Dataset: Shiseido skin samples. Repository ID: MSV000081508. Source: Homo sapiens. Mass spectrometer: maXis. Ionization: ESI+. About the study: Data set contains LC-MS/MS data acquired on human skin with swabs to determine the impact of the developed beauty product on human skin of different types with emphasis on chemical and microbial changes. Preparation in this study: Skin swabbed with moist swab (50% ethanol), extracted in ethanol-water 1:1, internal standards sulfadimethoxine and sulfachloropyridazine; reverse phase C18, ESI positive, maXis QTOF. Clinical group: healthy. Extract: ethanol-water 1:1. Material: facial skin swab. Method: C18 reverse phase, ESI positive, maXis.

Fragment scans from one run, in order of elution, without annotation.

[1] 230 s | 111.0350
m/z | height
--- | ---
74.974 | 92
91.950 | 92
93.068 | 81
97.027 | 100
99.012 | 75
100.030 | 75
109.035 | 100

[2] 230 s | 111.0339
m/z | height
--- | ---
79.016 | 68
83.061 | 22
88.021 | 100
97.027 | 72
99.987 | 7
100.031 | 33
108.019 | 28

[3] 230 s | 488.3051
m/z | height
--- | ---
161.054 | 17
199.131 | 100
215.128 | 83
216.129 | 24
252.126 | 19
253.103 | 17
291.134 | 19
334.838 | 20
339.655 | 25
345.221 | 18
362.954 | 21
373.394 | 24
376.100 | 17
401.258 | 17

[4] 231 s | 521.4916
m/z | height
--- | ---
89.062 | 64
175.119 | 39
215.125 | 70
229.142 | 57
265.167 | 33
349.191 | 33
402.877 | 37
441.127 | 42
498.498 | 100
507.489 | 92
517.019 | 40
518.329 | 70
519.293 | 46
519.338 | 56

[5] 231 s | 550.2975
m/z | height
--- | ---
89.059 | 100
133.085 | 86
166.100 | 26
177.111 | 72
208.133 | 24
230.150 | 27
232.128 | 38
254.142 | 26
265.161 | 54
309.161 | 30
309.185 | 34
354.986 | 23
547.290 | 26
547.624 | 24

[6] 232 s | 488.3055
m/z | height
--- | ---
89.068 | 18
199.133 | 100
215.127 | 87
216.064 | 20
230.141 | 18
251.139 | 23
253.158 | 21
255.083 | 27
286.118 | 24
289.147 | 19
297.071 | 35
308.920 | 38
353.367 | 24
359.191 | 22

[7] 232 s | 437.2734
m/z | height
--- | ---
89.057 | 58
133.082 | 60
151.083 | 41
167.071 | 67
243.098 | 41
375.037 | 43
377.967 | 43
381.189 | 41
418.147 | 42
419.266 | 40
434.751 | 58
435.198 | 58
435.237 | 53
435.269 | 100

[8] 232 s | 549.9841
m/z | height
--- | ---
89.059 | 25
107.070 | 18
133.085 | 100
155.100 | 16
156.109 | 13
177.110 | 18
221.136 | 18
243.151 | 17
283.175 | 16
284.177 | 13
343.086 | 16
526.995 | 15
547.306 | 20
548.284 | 16

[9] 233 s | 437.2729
m/z | height
--- | ---
89.058 | 64
133.086 | 74
144.078 | 51
174.075 | 53
177.112 | 67
195.097 | 51
207.060 | 46
239.154 | 49
275.082 | 53
282.853 | 47
359.251 | 49
418.261 | 53
435.235 | 100
435.281 | 95

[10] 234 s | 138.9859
m/z | height
--- | ---
84.960 | 54
84.986 | 6
97.040 | 20
102.969 | 100
120.983 | 45

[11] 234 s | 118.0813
m/z | height
--- | ---
100.024 | 100

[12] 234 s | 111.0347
m/z | height
--- | ---
79.016 | 79
82.020 | 13
87.001 | 11
88.024 | 88
91.028 | 71
91.121 | 7
96.010 | 53
97.027 | 100
97.930 | 17
99.017 | 31
100.088 | 12
108.977 | 9

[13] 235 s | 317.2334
m/z | height
--- | ---
149.058 | 3
164.015 | 3
193.120 | 3
198.184 | 100
199.188 | 12
200.220 | 3
263.982 | 3
266.952 | 3
297.004 | 3
301.066 | 4
301.098 | 5
301.197 | 3
306.952 | 3
310.163 | 3

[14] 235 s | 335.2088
m/z | height
--- | ---
83.046 | 10
98.969 | 11
161.059 | 12
168.139 | 11
225.854 | 11
237.106 | 9
291.214 | 10
299.036 | 10
299.209 | 8
309.075 | 10
309.925 | 9
330.949 | 17
333.207 | 10
335.214 | 100

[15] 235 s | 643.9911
m/z | height
--- | ---
174.005 | 77
209.084 | 73
229.086 | 86
267.153 | 100
324.868 | 89
426.006 | 88
434.863 | 84
453.545 | 67
469.330 | 64
491.526 | 75
566.667 | 73
591.652 | 75
595.797 | 63
612.299 | 99

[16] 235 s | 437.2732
m/z | height
--- | ---
136.081 | 27
168.998 | 29
184.141 | 41
240.109 | 27
245.063 | 36
254.083 | 39
259.087 | 28
261.884 | 34
271.924 | 39
323.067 | 36
332.140 | 28
389.081 | 28
435.265 | 100
435.322 | 36

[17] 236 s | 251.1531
m/z | height
--- | ---
124.091 | 22
215.187 | 18
225.037 | 6
229.993 | 14
233.083 | 47
233.149 | 18
234.954 | 100
241.100 | 31

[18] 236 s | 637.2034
m/z | height
--- | ---
185.078 | 48
195.079 | 48
223.120 | 66
307.225 | 49
440.139 | 100
487.176 | 75
494.693 | 64
537.798 | 57
599.397 | 58
614.007 | 57
621.671 | 55
629.602 | 50
631.413 | 74
635.038 | 61

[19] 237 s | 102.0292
m/z | height
--- | ---
84.973 | 37
88.020 | 100
97.025 | 77
99.320 | 5

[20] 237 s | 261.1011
m/z | height
--- | ---
143.091 | 83
149.023 | 60
176.912 | 63
192.092 | 83
193.012 | 61
212.982 | 47
219.059 | 45
229.081 | 56
241.920 | 100
243.089 | 11
243.226 | 32
244.868 | 20

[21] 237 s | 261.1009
m/z | height
--- | ---
136.105 | 14
166.059 | 80
181.078 | 50
185.903 | 100
195.024 | 86
205.121 | 58
224.066 | 14
235.022 | 56
254.155 | 45

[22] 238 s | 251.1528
m/z | height
--- | ---
123.078 | 43
216.932 | 27
222.942 | 19
228.955 | 33
231.967 | 47
233.004 | 27
234.951 | 100
238.920 | 50
243.054 | 26

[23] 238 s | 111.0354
m/z | height
--- | ---
87.002 | 76
88.022 | 100
88.061 | 32
90.900 | 19
90.949 | 9

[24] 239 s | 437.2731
m/z | height
--- | ---
115.086 | 40
156.079 | 26
187.113 | 32
261.081 | 35
311.182 | 23
326.925 | 26
332.914 | 27
353.350 | 27
355.118 | 23
378.379 | 27
389.350 | 30
396.105 | 23
435.232 | 42
435.269 | 100

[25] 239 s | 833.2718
m/z | height
--- | ---
167.067 | 53
235.093 | 36
283.097 | 36
309.111 | 41
335.154 | 35
458.096 | 42
635.187 | 36
643.381 | 34
645.780 | 36
671.762 | 48
692.704 | 40
736.807 | 39
737.680 | 40
831.279 | 100

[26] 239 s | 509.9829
m/z | height
--- | ---
178.093 | 21
216.025 | 23
305.097 | 26
348.213 | 34
399.462 | 35
444.494 | 26
455.479 | 19
475.305 | 25
492.193 | 30
498.485 | 54
499.016 | 22
503.837 | 21
507.503 | 100
508.017 | 39

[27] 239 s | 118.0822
m/z | height
--- | ---
99.047 | 22
100.998 | 19
118.085 | 100

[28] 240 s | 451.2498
m/z | height
--- | ---
145.080 | 37
147.099 | 36
188.918 | 41
207.100 | 38
225.128 | 44
235.134 | 43
293.196 | 33
295.168 | 34
333.125 | 33
339.111 | 34
400.664 | 33
424.307 | 46
429.216 | 34
449.250 | 100

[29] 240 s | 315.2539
m/z | height
--- | ---
127.085 | 4
170.079 | 3
212.200 | 100
212.237 | 4
213.202 | 24
214.206 | 4
215.100 | 3
225.112 | 2
244.131 | 3
287.066 | 2
287.127 | 5
289.928 | 3
296.925 | 5
302.180 | 2

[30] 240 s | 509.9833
m/z | height
--- | ---
89.062 | 15
239.152 | 16
251.071 | 15
261.182 | 17
305.841 | 17
340.862 | 20
391.278 | 15
436.943 | 19
455.274 | 14
486.304 | 15
498.485 | 18
504.781 | 14
507.499 | 100
508.001 | 18

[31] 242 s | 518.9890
m/z | height
--- | ---
151.111 | 37
181.054 | 20
197.128 | 24
248.933 | 19
312.076 | 23
330.137 | 24
407.174 | 20
433.129 | 20
445.537 | 23
498.496 | 56
507.450 | 19
507.497 | 100
507.996 | 50
517.343 | 27

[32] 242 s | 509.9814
m/z | height
--- | ---
160.094 | 22
179.073 | 23
229.114 | 23
267.195 | 27
269.106 | 26
306.145 | 30
344.948 | 23
359.214 | 23
453.943 | 40
489.498 | 24
498.491 | 100
507.254 | 26
507.500 | 92
508.289 | 43

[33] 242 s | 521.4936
m/z | height
--- | ---
89.058 | 31
133.084 | 46
177.114 | 40
188.103 | 25
226.089 | 27
305.169 | 29
341.128 | 25
343.015 | 27
360.143 | 30
399.238 | 25
498.495 | 82
507.503 | 100
516.505 | 44
519.284 | 64

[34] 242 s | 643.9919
m/z | height
--- | ---
118.088 | 28
213.953 | 24
219.106 | 26
245.028 | 26
292.061 | 29
417.149 | 100
458.844 | 24
496.100 | 25
526.495 | 27
537.550 | 26
546.294 | 24
567.257 | 31
603.048 | 29
611.533 | 27

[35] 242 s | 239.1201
m/z | height
--- | ---
105.032 | 35
117.085 | 14
123.040 | 9
156.922 | 15
163.076 | 100
164.074 | 10
179.061 | 11
206.020 | 3
209.829 | 3

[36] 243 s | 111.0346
m/z | height
--- | ---
88.022 | 100
100.032 | 26

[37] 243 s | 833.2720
m/z | height
--- | ---
118.078 | 63
176.038 | 57
281.075 | 71
335.676 | 73
339.912 | 100
428.222 | 56
441.143 | 57
499.235 | 62
509.262 | 59
554.190 | 57
571.054 | 64
704.576 | 70
709.407 | 57
740.433 | 57

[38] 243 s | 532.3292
m/z | height
--- | ---
165.067 | 34
179.036 | 31
203.096 | 31
215.123 | 100
216.133 | 29
222.183 | 29
229.146 | 39
243.158 | 62
265.159 | 54
368.966 | 29
469.079 | 32
482.671 | 30
509.240 | 34
519.519 | 35

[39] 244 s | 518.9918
m/z | height
--- | ---
95.013 | 79
177.125 | 59
183.049 | 70
232.123 | 54
349.119 | 55
395.486 | 63
403.208 | 52
413.937 | 52
433.120 | 56
454.934 | 57
498.499 | 85
507.499 | 64
516.499 | 100
517.287 | 60

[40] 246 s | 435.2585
m/z | height
--- | ---
86.098 | 23
89.064 | 31
127.038 | 21
184.130 | 28
187.149 | 20
239.035 | 20
239.141 | 24
319.185 | 25
341.142 | 22
400.260 | 22
402.098 | 25
427.858 | 26
433.219 | 31
433.256 | 100

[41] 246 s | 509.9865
m/z | height
--- | ---
140.067 | 26
177.053 | 22
185.070 | 22
223.064 | 23
287.129 | 22
321.924 | 24
395.481 | 38
431.167 | 29
450.785 | 24
461.738 | 22
461.823 | 29
498.497 | 86
507.498 | 100
508.350 | 26

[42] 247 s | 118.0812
m/z | height
--- | ---
82.012 | 96
99.081 | 100

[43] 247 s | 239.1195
m/z | height
--- | ---
105.033 | 53
117.091 | 29
118.098 | 11
124.847 | 2
144.954 | 12
163.073 | 100
164.074 | 13
164.928 | 11
175.022 | 2
187.085 | 13
206.101 | 11
208.106 | 11

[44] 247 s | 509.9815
m/z | height
--- | ---
207.030 | 31
312.967 | 29
321.928 | 49
376.185 | 26
395.486 | 23
456.938 | 24
470.017 | 21
480.488 | 22
490.492 | 24
493.313 | 23
498.496 | 48
507.285 | 26
507.497 | 100
508.017 | 43

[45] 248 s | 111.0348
m/z | height
--- | ---
79.017 | 96
99.013 | 99
99.034 | 15
100.031 | 100

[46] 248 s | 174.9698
m/z | height
--- | ---
130.039 | 82
156.965 | 100

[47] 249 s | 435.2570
m/z | height
--- | ---
123.042 | 74
123.080 | 69
153.089 | 57
167.081 | 77
195.063 | 55
223.017 | 56
317.169 | 72
373.171 | 78
401.250 | 54
415.253 | 70
417.159 | 59
417.216 | 58
433.182 | 73
433.259 | 100

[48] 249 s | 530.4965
m/z | height
--- | ---
99.080 | 66
131.070 | 60
167.067 | 98
179.070 | 71
207.052 | 66
271.143 | 63
349.221 | 68
367.116 | 62
375.080 | 84
390.850 | 100
486.878 | 81
498.498 | 73
528.019 | 92
528.347 | 64

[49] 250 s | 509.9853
m/z | height
--- | ---
189.042 | 23
221.138 | 30
223.025 | 21
324.095 | 22
417.354 | 25
451.503 | 21
490.207 | 26
492.472 | 20
498.490 | 100
506.742 | 17
507.263 | 26
507.492 | 83
508.001 | 85
508.289 | 28

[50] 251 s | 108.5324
m/z | height
--- | ---
90.524 | 26
97.515 | 44
98.513 | 100
99.532 | 34

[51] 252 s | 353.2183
m/z | height
--- | ---
81.026 | 48
122.071 | 46
202.109 | 47
225.923 | 50
245.130 | 42
277.138 | 61
279.905 | 35
284.873 | 50
297.927 | 47
305.882 | 50
331.136 | 35
339.414 | 36
351.177 | 100
351.213 | 38

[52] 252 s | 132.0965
m/z | height
--- | ---
86.094 | 54
87.094 | 95
113.962 | 100

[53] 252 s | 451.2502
m/z | height
--- | ---
89.056 | 39
162.100 | 24
183.146 | 29
245.144 | 33
271.127 | 28
290.883 | 25
317.227 | 27
333.220 | 25
347.179 | 31
368.708 | 23
406.218 | 27
431.238 | 34
433.255 | 26
449.263 | 100

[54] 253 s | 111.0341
m/z | height
--- | ---
79.015 | 26
87.004 | 32
88.022 | 100
97.029 | 29
99.013 | 29
108.019 | 20

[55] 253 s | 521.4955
m/z | height
--- | ---
89.059 | 45
283.181 | 43
340.136 | 35
368.979 | 46
404.496 | 38
411.760 | 34
426.836 | 31
427.849 | 40
451.264 | 59
451.505 | 35
499.003 | 32
507.503 | 47
519.298 | 60
519.331 | 100

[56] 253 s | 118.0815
m/z | height
--- | ---
83.012 | 9
100.019 | 10
118.085 | 100

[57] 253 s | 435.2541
m/z | height
--- | ---
167.031 | 28
189.041 | 26
256.145 | 32
297.107 | 23
319.158 | 24
330.179 | 26
353.661 | 31
355.892 | 29
371.226 | 26
391.238 | 31
401.164 | 22
415.228 | 29
432.319 | 25
433.255 | 100

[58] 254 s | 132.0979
m/z | height
--- | ---
86.093 | 34
87.099 | 21
113.961 | 24
113.979 | 24
124.972 | 22
132.100 | 100

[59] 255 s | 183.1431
m/z | height
--- | ---
88.930 | 26
111.115 | 100
138.124 | 33
143.120 | 42
148.979 | 27
160.967 | 34
162.010 | 35
165.137 | 97
166.139 | 33
167.143 | 44
172.967 | 36
175.165 | 19

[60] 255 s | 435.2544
m/z | height
--- | ---
165.059 | 23
181.052 | 23
209.080 | 32
233.082 | 29
245.136 | 25
276.116 | 31
295.813 | 27
304.128 | 28
327.697 | 23
391.254 | 24
404.240 | 23
408.216 | 23
426.198 | 24
433.259 | 100

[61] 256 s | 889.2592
m/z | height
--- | ---
193.085 | 72
203.032 | 63
219.064 | 49
249.045 | 41
277.067 | 45
400.200 | 45
401.125 | 68
410.124 | 43
441.154 | 54
549.694 | 50
577.256 | 44
618.689 | 41
664.206 | 100
725.823 | 49

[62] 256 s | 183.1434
m/z | height
--- | ---
97.955 | 52
100.992 | 34
113.963 | 40
127.111 | 42
131.971 | 41
138.127 | 100
141.960 | 51
147.991 | 41
165.145 | 82
165.152 | 87
166.984 | 38
177.980 | 52
183.147 | 79

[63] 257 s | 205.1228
m/z | height
--- | ---
149.962 | 25
163.004 | 14
170.981 | 7
177.060 | 21
177.177 | 27
183.143 | 28
187.119 | 100
188.023 | 22
188.971 | 24
195.131 | 21

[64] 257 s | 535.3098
m/z | height
--- | ---
87.038 | 29
143.142 | 31
229.137 | 27
251.137 | 44
277.097 | 28
317.167 | 28
321.124 | 29
333.193 | 32
419.243 | 39
477.281 | 53
520.029 | 30
527.079 | 27
533.267 | 30
533.317 | 100

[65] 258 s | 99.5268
m/z | height
--- | ---
79.017 | 100
88.021 | 52
97.028 | 100

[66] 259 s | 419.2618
m/z | height
--- | ---
108.048 | 46
151.024 | 53
173.131 | 50
193.124 | 56
202.060 | 88
212.111 | 63
239.978 | 53
296.845 | 62
321.234 | 45
377.132 | 45
396.774 | 51
397.230 | 55
417.143 | 100
417.259 | 99

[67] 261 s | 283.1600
m/z | height
--- | ---
107.049 | 100
147.187 | 8
179.105 | 13
180.010 | 18
189.124 | 18
195.170 | 21
218.104 | 5
240.901 | 13
260.132 | 25
266.148 | 17
266.194 | 33

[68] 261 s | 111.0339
m/z | height
--- | ---
79.018 | 82
83.085 | 73
87.002 | 61
88.024 | 100
91.022 | 95
97.029 | 100
98.962 | 26
100.034 | 79

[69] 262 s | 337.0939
m/z | height
--- | ---
93.069 | 80
95.045 | 100
107.087 | 90
135.000 | 65
173.132 | 99
193.105 | 60
245.068 | 50
245.811 | 17
247.122 | 38
299.903 | 90
300.279 | 30
319.288 | 70
335.228 | 51

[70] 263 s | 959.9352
m/z | height
--- | ---
151.035 | 65
167.072 | 74
183.069 | 70
209.084 | 74
260.114 | 82
503.751 | 79
580.194 | 87
645.737 | 100
663.240 | 74
699.495 | 66
705.382 | 87
745.815 | 84
844.898 | 74
955.314 | 84

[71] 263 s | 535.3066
m/z | height
--- | ---
89.058 | 33
207.041 | 32
251.133 | 32
261.110 | 34
263.881 | 38
335.184 | 40
379.207 | 52
419.828 | 39
446.861 | 33
476.720 | 33
478.898 | 32
483.437 | 30
491.204 | 35
533.298 | 100

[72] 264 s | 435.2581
m/z | height
--- | ---
148.104 | 35
149.058 | 30
160.107 | 34
181.081 | 34
191.068 | 36
207.095 | 39
249.107 | 29
310.089 | 34
314.673 | 38
331.090 | 31
348.217 | 38
368.870 | 36
423.862 | 41
433.249 | 100

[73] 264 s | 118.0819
m/z | height
--- | ---
82.015 | 12
118.085 | 100

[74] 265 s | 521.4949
m/z | height
--- | ---
143.098 | 26
218.123 | 28
226.937 | 32
255.179 | 28
303.893 | 27
364.795 | 28
379.068 | 26
452.522 | 41
498.479 | 41
507.507 | 100
517.002 | 31
518.309 | 29
519.290 | 35
519.324 | 69

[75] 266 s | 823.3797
m/z | height
--- | ---
121.063 | 15
166.077 | 18
205.145 | 16
217.122 | 16
227.092 | 19
263.165 | 16
325.138 | 16
372.188 | 20
453.338 | 100
454.332 | 29
459.177 | 18
471.340 | 22
647.382 | 18
657.076 | 17

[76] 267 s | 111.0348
m/z | height
--- | ---
86.999 | 48
88.021 | 50
94.064 | 19
97.028 | 100
99.012 | 43
105.015 | 10
106.031 | 25
109.034 | 34
109.079 | 7

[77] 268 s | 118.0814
m/z | height
--- | ---
98.999 | 59
100.026 | 100

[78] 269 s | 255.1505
m/z | height
--- | ---
93.070 | 19
133.100 | 19
149.125 | 24
167.146 | 19
191.149 | 24
193.166 | 22
193.941 | 25
195.140 | 100
196.139 | 20
201.162 | 16
204.111 | 24
230.927 | 20
236.948 | 21
241.947 | 32

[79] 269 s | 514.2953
m/z | height
--- | ---
103.074 | 56
133.082 | 26
147.100 | 39
191.128 | 28
352.963 | 26
359.862 | 27
401.228 | 45
425.832 | 24
450.734 | 26
451.725 | 30
506.813 | 30
511.255 | 29
511.360 | 29
514.301 | 100

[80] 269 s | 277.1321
m/z | height
--- | ---
133.062 | 20
179.041 | 14
193.902 | 23
201.048 | 77
201.123 | 15
213.078 | 15
223.068 | 11
239.931 | 21
249.094 | 10
253.126 | 21
258.956 | 15
259.085 | 11
259.120 | 16
277.136 | 100

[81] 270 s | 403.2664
m/z | height
--- | ---
167.105 | 5
179.067 | 6
186.074 | 6
191.061 | 5
226.215 | 100
227.219 | 15
270.242 | 88
271.247 | 17
272.249 | 8
284.221 | 6
315.144 | 6
343.187 | 5
383.217 | 4
394.693 | 5

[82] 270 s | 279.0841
m/z | height
--- | ---
165.056 | 66
171.033 | 47
172.040 | 68
190.046 | 53
201.044 | 100
202.954 | 63
213.079 | 54
219.057 | 64
242.905 | 55
243.943 | 49
251.068 | 71
251.916 | 68
260.155 | 43
269.902 | 60

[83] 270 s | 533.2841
m/z | height
--- | ---
103.075 | 59
117.088 | 57
147.100 | 58
191.126 | 66
253.935 | 53
263.091 | 57
321.971 | 54
369.966 | 93
389.226 | 54
444.331 | 56
498.505 | 62
499.168 | 100
507.500 | 78
516.812 | 53

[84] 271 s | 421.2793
m/z | height
--- | ---
135.113 | 34
221.068 | 29
221.142 | 35
226.156 | 32
290.121 | 30
307.977 | 31
314.679 | 28
376.141 | 30
388.438 | 30
390.203 | 37
395.694 | 34
403.284 | 61
419.238 | 36
419.272 | 100

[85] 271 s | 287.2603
m/z | height
--- | ---
138.052 | 11
141.123 | 8
169.153 | 6
172.102 | 7
202.111 | 7
211.064 | 5
226.215 | 100
227.093 | 6
227.219 | 9
268.897 | 6
270.240 | 9
271.257 | 11
284.007 | 3

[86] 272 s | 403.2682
m/z | height
--- | ---
136.013 | 15
168.973 | 15
178.071 | 14
221.086 | 24
226.217 | 49
227.220 | 14
260.207 | 17
270.239 | 100
271.254 | 22
272.269 | 15
345.193 | 17
357.236 | 16
386.891 | 15
401.215 | 20

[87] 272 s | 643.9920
m/z | height
--- | ---
159.110 | 84
201.229 | 68
229.147 | 64
233.123 | 64
242.108 | 100
242.999 | 71
335.136 | 70
401.126 | 78
436.955 | 64
480.194 | 74
485.266 | 66
560.666 | 65
569.655 | 67
609.302 | 74

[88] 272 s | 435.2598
m/z | height
--- | ---
83.063 | 80
107.088 | 81
143.064 | 68
207.052 | 77
294.005 | 94
320.158 | 69
334.129 | 92
342.903 | 78
359.804 | 76
390.155 | 80
396.131 | 86
417.273 | 78
432.882 | 70
433.216 | 100

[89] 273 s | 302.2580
m/z | height
--- | ---
133.065 | 9
191.105 | 13
209.991 | 8
226.214 | 49
227.218 | 27
236.238 | 14
246.222 | 7
248.231 | 15
266.250 | 100
267.237 | 27
268.253 | 16
269.922 | 9
284.217 | 8
284.257 | 18

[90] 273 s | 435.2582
m/z | height
--- | ---
81.115 | 63
109.097 | 54
124.989 | 60
175.098 | 63
202.055 | 66
232.164 | 56
249.113 | 58
319.184 | 57
335.184 | 60
367.062 | 62
374.214 | 61
377.464 | 54
417.233 | 55
433.252 | 100

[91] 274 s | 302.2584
m/z | height
--- | ---
81.068 | 18
113.057 | 30
200.202 | 18
205.048 | 18
213.092 | 21
226.214 | 35
228.219 | 18
236.238 | 16
246.115 | 20
255.160 | 15
264.236 | 17
266.248 | 100
267.243 | 15
284.250 | 26
